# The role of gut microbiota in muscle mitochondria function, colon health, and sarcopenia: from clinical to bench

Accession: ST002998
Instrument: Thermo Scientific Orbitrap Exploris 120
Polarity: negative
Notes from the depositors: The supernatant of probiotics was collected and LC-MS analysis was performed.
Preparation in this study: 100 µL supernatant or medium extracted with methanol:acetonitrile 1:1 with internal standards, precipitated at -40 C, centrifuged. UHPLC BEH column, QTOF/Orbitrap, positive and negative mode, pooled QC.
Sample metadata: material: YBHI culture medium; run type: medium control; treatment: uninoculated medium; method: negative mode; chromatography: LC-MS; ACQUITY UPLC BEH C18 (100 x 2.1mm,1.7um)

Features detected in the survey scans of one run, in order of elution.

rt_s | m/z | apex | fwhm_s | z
121 | 398.1 | 3.9e5 | 4 | -
121 | 97.0 | 3.6e5 | 3 | -
121 | 286.2 | 3.4e5 | 7 | -
121 | 638.3 | 3.0e5 | 3 | -
121 | 531.3 | 2.3e5 | 5 | -
122 | 360.2 | 2.6e6 | 3 | 1
122 | 370.2 | 1.8e6 | 3 | -
122 | 396.1 | 1.2e6 | 5 | -
122 | 489.3 | 1.1e6 | 3 | -
122 | 280.1 | 1.1e6 | 3 | -
122 | 257.2 | 9.0e5 | 7 | -
122 | 201.1 | 9.0e5 | 3 | -
122 | 332.2 | 7.3e5 | 5 | -
122 | 401.2 | 6.7e5 | 7 | -
122 | 463.2 | 6.7e5 | 5 | 1
122 | 250.1 | 6.3e5 | 4 | -
122 | 255.2 | 6.1e5 | 13 | -
122 | 491.3 | 4.6e5 | 3 | -
122 | 701.4 | 4.2e5 | 4 | 1
122 | 517.2 | 3.8e5 | 5 | -
122 | 218.1 | 3.8e5 | 5 | -
122 | 308.2 | 3.6e5 | 3 | -
122 | 121.0 | 3.3e5 | 36 | -
122 | 106.0 | 3.2e5 | 22 | -
122 | 338.2 | 2.7e5 | 3 | -
122 | 284.1 | 2.5e5 | 3 | -
122 | 500.2 | 1.8e5 | 9 | -
122 | 169.1 | 1.6e5 | 10 | -
122 | 623.3 | 1.5e5 | 3 | -
123 | 442.1 | 2.0e6 | 3 | -
123 | 214.1 | 1.3e6 | 4 | -
123 | 538.4 | 1.2e6 | 5 | -
123 | 444.1 | 8.7e5 | 3 | -
123 | 477.3 | 8.7e5 | 3 | 1
123 | 198.1 | 8.2e5 | 7 | -
123 | 202.1 | 7.3e5 | 6 | -
123 | 153.0 | 3.7e5 | 4 | -
123 | 449.3 | 3.6e5 | 11 | -
123 | 252.1 | 2.9e5 | 5 | -
123 | 165.0 | 2.2e5 | 9 | -
123 | 292.1 | 1.5e5 | 5 | -
123 | 410.2 | 1.4e6 | 4 | 1
123 | 399.2 | 6.2e5 | 4 | -
123 | 495.2 | 5.4e5 | 3 | -
123 | 305.1 | 5.0e5 | 3 | -
123 | 761.4 | 4.7e5 | 3 | -
123 | 197.1 | 3.4e5 | 3 | -
123 | 140.0 | 1.5e5 | 3 | -
123 | 620.3 | 1.5e5 | 5 | -
124 | 709.4 | 2.1e6 | 3 | 1
124 | 417.2 | 1.7e6 | 3 | 1
124 | 602.3 | 1.7e6 | 3 | 1
124 | 512.2 | 9.9e5 | 4 | 1
124 | 729.4 | 6.1e5 | 3 | 1
124 | 188.1 | 5.9e5 | 5 | -
124 | 737.4 | 4.6e5 | 4 | 1
124 | 780.5 | 4.4e5 | 3 | 1
124 | 529.3 | 4.4e5 | 3 | -
124 | 195.1 | 4.3e5 | 5 | -
124 | 200.0 | 3.5e5 | 3 | -
124 | 206.1 | 1.9e5 | 3 | -
124 | 611.3 | 1.6e5 | 7 | -
124 | 243.1 | 2.4e6 | 3 | -
124 | 314.2 | 1.9e6 | 3 | -
124 | 173.1 | 9.8e5 | 5 | -
124 | 256.1 | 8.3e5 | 3 | -
124 | 699.4 | 7.7e5 | 3 | 1
124 | 719.4 | 4.5e5 | 3 | 1
124 | 379.1 | 3.6e5 | 3 | -
124 | 290.1 | 3.2e5 | 5 | -
124 | 298.2 | 3.1e5 | 6 | -
124 | 556.3 | 2.6e5 | 4 | -
124 | 681.4 | 2.4e5 | 3 | -
124 | 323.1 | 2.0e5 | 5 | -
125 | 143.0 | 7.0e5 | 6 | -
125 | 380.2 | 4.6e5 | 8 | -
125 | 283.1 | 3.9e5 | 5 | -
125 | 499.2 | 3.7e5 | 7 | -
125 | 400.2 | 3.2e5 | 5 | -
125 | 109.0 | 2.6e5 | 17 | -
125 | 194.0 | 2.0e5 | 8 | -
125 | 382.2 | 1.9e5 | 10 | -
125 | 648.4 | 1.9e5 | 3 | -
125 | 402.2 | 1.8e5 | 9 | -
125 | 351.1 | 1.6e5 | 5 | -
125 | 211.1 | 1.5e5 | 6 | -
125 | 506.2 | 1.4e5 | 3 | -
126 | 263.1 | 1.8e6 | 4 | 1
126 | 404.2 | 1.8e6 | 3 | 1
126 | 368.2 | 1.8e6 | 4 | 1
126 | 146.0 | 6.8e5 | 3 | -
126 | 100.0 | 5.5e5 | 3 | -
126 | 473.3 | 5.1e5 | 10 | -
126 | 383.2 | 4.3e5 | 8 | -
126 | 472.2 | 4.3e5 | 4 | -
126 | 159.0 | 3.4e5 | 5 | -
126 | 727.4 | 2.7e5 | 3 | -
126 | 523.3 | 2.4e5 | 3 | -
126 | 526.2 | 2.4e5 | 4 | -
126 | 296.1 | 2.3e5 | 5 | -
